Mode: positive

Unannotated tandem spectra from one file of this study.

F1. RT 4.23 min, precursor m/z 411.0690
163.039: 19; 411.068: 100

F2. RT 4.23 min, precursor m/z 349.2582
349.258: 100

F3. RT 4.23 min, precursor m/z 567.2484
92.028: 100; 110.096: 44; 567.245: 54

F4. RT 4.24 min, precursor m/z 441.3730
92.028: 100; 95.086: 39; 441.370: 92

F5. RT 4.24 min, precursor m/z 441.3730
423.361: 41; 441.372: 100

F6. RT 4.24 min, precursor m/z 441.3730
92.026: 100; 441.372: 63

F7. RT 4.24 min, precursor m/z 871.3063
457.233: 30; 567.249: 64; 568.253: 19; 613.255: 70; 614.259: 30; 853.297: 64; 854.299: 29; 871.306: 100

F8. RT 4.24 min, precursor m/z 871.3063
267.148: 100; 871.298: 96

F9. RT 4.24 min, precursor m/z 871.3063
92.025: 54; 267.150: 100; 871.294: 83

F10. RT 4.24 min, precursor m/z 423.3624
109.101: 49; 423.364: 100

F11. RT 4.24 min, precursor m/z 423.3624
109.101: 55; 423.363: 100

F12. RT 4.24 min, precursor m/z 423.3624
92.029: 100; 423.362: 94

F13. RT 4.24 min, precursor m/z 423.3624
92.026: 91; 423.360: 100

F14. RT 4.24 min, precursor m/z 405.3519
92.029: 100; 405.350: 94

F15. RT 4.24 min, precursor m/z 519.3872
79.022: 100; 109.102: 16; 203.181: 17; 219.018: 17; 423.363: 19; 441.372: 17

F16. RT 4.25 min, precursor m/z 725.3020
297.054: 28; 357.118: 18; 494.166: 35; 528.281: 10; 555.156: 31; 556.158: 9; 699.193: 18; 700.194: 9; 725.302: 100

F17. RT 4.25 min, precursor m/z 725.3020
92.026: 30; 97.029: 58; 167.034: 65; 207.066: 100; 321.097: 26

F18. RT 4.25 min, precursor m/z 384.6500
245.117: 5; 247.118: 100; 248.121: 11; 296.222: 17; 384.650: 25

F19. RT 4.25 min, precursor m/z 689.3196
57.071: 36; 85.065: 95; 127.039: 23; 247.117: 100

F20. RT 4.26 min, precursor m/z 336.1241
336.124: 100

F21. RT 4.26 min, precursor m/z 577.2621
64.140: 5; 577.262: 100

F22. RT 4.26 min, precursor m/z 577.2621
577.261: 100

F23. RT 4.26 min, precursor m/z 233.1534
209.153: 49; 233.153: 100

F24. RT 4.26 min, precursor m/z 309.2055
309.206: 100

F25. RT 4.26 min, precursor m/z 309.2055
101.003: 100; 170.955: 50; 188.966: 59; 230.959: 48

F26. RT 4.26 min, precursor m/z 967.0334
532.263: 11; 571.270: 10; 749.484: 24; 750.488: 13; 767.495: 100; 768.498: 45; 769.501: 13; 845.509: 12; 846.508: 6; 947.559: 30
948.562: 18; 949.565: 5; 967.033: 15

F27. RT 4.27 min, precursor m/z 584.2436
232.128: 61; 323.175: 19; 327.171: 19; 448.187: 45; 449.191: 15; 545.735: 23; 551.175: 36; 552.178: 6; 584.244: 100

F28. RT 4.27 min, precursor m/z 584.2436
92.026: 76; 279.039: 100; 339.042: 63; 442.213: 92; 584.244: 70

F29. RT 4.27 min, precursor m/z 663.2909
232.128: 52; 323.175: 16; 327.171: 16; 332.139: 16; 448.187: 39; 449.191: 13; 545.735: 20; 551.175: 30; 583.244: 59; 584.244: 86
584.742: 39; 585.244: 25; 585.745: 8; 663.291: 100

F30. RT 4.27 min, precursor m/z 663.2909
92.025: 24; 399.169: 36; 431.196: 43; 663.292: 100

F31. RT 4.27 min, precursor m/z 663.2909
399.170: 51; 431.196: 67; 663.289: 100

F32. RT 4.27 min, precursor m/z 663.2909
92.028: 40; 431.194: 43; 663.291: 100

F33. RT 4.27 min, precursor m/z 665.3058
232.128: 52; 323.175: 16; 327.171: 16; 545.735: 20; 551.175: 30; 552.178: 5; 565.747: 18; 583.244: 59; 584.244: 86; 584.742: 39
585.244: 25; 585.745: 8; 663.291: 100; 665.306: 78

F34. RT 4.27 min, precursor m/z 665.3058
92.027: 74; 433.210: 34; 665.304: 100

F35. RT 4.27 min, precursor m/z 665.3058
665.305: 100

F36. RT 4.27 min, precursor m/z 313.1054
245.096: 33; 246.104: 18; 274.098: 100; 275.098: 7; 313.105: 40

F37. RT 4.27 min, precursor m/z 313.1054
79.022: 70; 107.086: 34; 235.091: 100; 244.097: 98; 274.098: 31

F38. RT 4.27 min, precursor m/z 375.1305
375.131: 100

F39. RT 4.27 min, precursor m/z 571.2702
532.263: 100; 533.265: 26; 571.270: 87

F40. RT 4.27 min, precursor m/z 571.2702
92.027: 100; 203.022: 37; 305.054: 94; 425.095: 39; 493.253: 58; 493.755: 39

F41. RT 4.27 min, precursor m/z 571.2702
92.027: 60; 305.054: 100

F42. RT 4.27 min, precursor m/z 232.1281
232.128: 100

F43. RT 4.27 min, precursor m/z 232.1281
62.019: 94; 84.960: 100; 144.081: 52; 150.951: 53; 180.984: 94; 223.944: 52; 232.129: 59

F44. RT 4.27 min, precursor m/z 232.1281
62.019: 87; 84.960: 100; 180.984: 77

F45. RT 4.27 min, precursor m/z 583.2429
232.128: 89; 306.122: 26; 551.175: 52; 552.178: 9; 565.747: 30; 583.244: 100

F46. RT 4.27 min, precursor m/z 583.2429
92.027: 100; 110.096: 47; 583.241: 76

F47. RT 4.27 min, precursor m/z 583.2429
108.081: 96; 110.096: 35; 152.107: 37; 583.242: 100

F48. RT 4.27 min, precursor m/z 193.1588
193.159: 100

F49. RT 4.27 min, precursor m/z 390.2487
193.159: 59; 217.159: 53; 390.249: 100

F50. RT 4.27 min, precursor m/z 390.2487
99.081: 94; 133.102: 20; 193.159: 100

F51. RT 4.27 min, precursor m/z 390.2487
99.081: 86; 133.101: 36; 193.159: 100

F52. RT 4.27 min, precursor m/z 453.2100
92.028: 16; 453.207: 100

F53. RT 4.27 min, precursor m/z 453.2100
92.029: 26; 453.209: 100

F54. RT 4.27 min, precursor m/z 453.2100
92.028: 48; 453.207: 100

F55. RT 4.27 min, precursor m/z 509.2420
193.159: 35; 217.159: 31; 245.096: 33; 246.104: 18; 274.098: 100; 275.098: 7; 313.105: 40; 390.250: 58; 391.253: 14; 395.205: 44
396.208: 12; 418.279: 12; 504.149: 14; 509.243: 98

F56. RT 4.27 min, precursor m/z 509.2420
79.021: 100; 107.085: 12; 205.159: 10; 251.164: 14; 269.173: 15

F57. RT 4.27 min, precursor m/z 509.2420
79.022: 100; 92.027: 15; 251.164: 15; 269.174: 12

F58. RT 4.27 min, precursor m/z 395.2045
193.159: 35; 217.159: 31; 223.170: 12; 245.096: 33; 246.104: 18; 274.098: 100; 275.098: 7; 313.105: 40; 390.249: 59; 391.253: 14
395.204: 47

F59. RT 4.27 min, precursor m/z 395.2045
395.204: 100

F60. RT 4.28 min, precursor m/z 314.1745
189.091: 14; 314.175: 100

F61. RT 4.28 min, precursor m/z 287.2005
241.177: 26; 287.201: 100

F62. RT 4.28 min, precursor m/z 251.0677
219.138: 8; 229.122: 10; 232.574: 13; 234.594: 16; 240.560: 14; 251.068: 100

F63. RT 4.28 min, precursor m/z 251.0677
79.022: 100; 119.085: 41; 145.101: 33; 147.117: 43; 157.102: 36; 159.117: 71; 175.111: 45; 186.928: 33; 187.148: 47; 195.000: 44
233.153: 71

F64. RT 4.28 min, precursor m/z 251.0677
79.022: 100; 159.117: 35; 186.928: 34; 195.000: 47

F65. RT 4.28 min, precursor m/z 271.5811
79.022: 100; 98.976: 21; 101.004: 23; 116.986: 18; 176.989: 24; 178.066: 38; 191.055: 20; 193.954: 31; 195.000: 69; 200.061: 20
208.068: 24; 221.057: 22; 251.067: 34; 255.004: 19

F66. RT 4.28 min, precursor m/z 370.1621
251.068: 84; 253.087: 31; 259.054: 13; 289.164: 12; 290.075: 53; 307.154: 74; 308.157: 13; 314.175: 58; 315.178: 14; 336.156: 16
345.110: 22; 352.212: 100; 353.215: 23; 370.162: 84

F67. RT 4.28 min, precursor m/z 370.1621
329.135: 100

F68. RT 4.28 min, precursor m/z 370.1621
329.135: 100

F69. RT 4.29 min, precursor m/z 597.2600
333.157: 46; 333.658: 18; 597.260: 100

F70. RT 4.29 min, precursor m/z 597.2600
92.027: 45; 110.096: 87; 151.038: 28; 295.181: 46; 597.262: 100

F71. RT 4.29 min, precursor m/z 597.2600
92.028: 46; 110.096: 100; 295.180: 40; 597.259: 99

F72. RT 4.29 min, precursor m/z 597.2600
92.028: 100; 295.179: 71

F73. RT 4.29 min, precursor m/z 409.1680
409.168: 100

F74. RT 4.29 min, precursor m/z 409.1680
92.028: 46; 271.063: 100; 363.161: 43; 409.167: 58

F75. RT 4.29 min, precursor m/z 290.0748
219.138: 8; 229.122: 10; 251.068: 100; 252.065: 9; 253.087: 37; 259.054: 15; 276.121: 7; 288.159: 7; 290.075: 63

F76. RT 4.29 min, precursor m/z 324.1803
324.180: 100

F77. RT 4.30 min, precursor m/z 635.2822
229.122: 8; 251.068: 84; 253.087: 31; 259.054: 13; 290.075: 53; 291.073: 8; 345.110: 22; 352.212: 100; 353.215: 23; 370.162: 84
371.166: 20; 385.168: 33; 469.120: 19; 635.282: 77

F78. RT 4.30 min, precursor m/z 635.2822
329.136: 100

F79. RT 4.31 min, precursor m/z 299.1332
299.133: 100

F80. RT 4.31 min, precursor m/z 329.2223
329.222: 100

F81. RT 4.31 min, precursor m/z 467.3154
299.133: 78; 300.137: 7; 329.222: 61; 330.225: 13; 345.134: 20; 346.136: 5; 423.144: 22; 424.146: 5; 467.315: 100

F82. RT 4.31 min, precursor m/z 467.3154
92.028: 35; 467.315: 100

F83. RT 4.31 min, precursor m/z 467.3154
92.028: 100

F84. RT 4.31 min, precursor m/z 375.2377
227.164: 19; 249.149: 100; 250.153: 15; 292.100: 31; 375.238: 49

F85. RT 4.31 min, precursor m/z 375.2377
177.164: 100; 183.175: 61

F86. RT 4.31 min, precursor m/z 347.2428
347.243: 100

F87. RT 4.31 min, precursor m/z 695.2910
406.130: 35; 695.291: 100

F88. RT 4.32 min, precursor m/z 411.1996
411.199: 100

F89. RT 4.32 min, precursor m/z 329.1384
98.984: 100

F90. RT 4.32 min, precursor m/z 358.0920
227.164: 47; 253.093: 64; 267.159: 100; 268.162: 22; 292.100: 75; 358.092: 97

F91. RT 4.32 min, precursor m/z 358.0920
265.073: 100; 265.577: 28; 274.078: 46
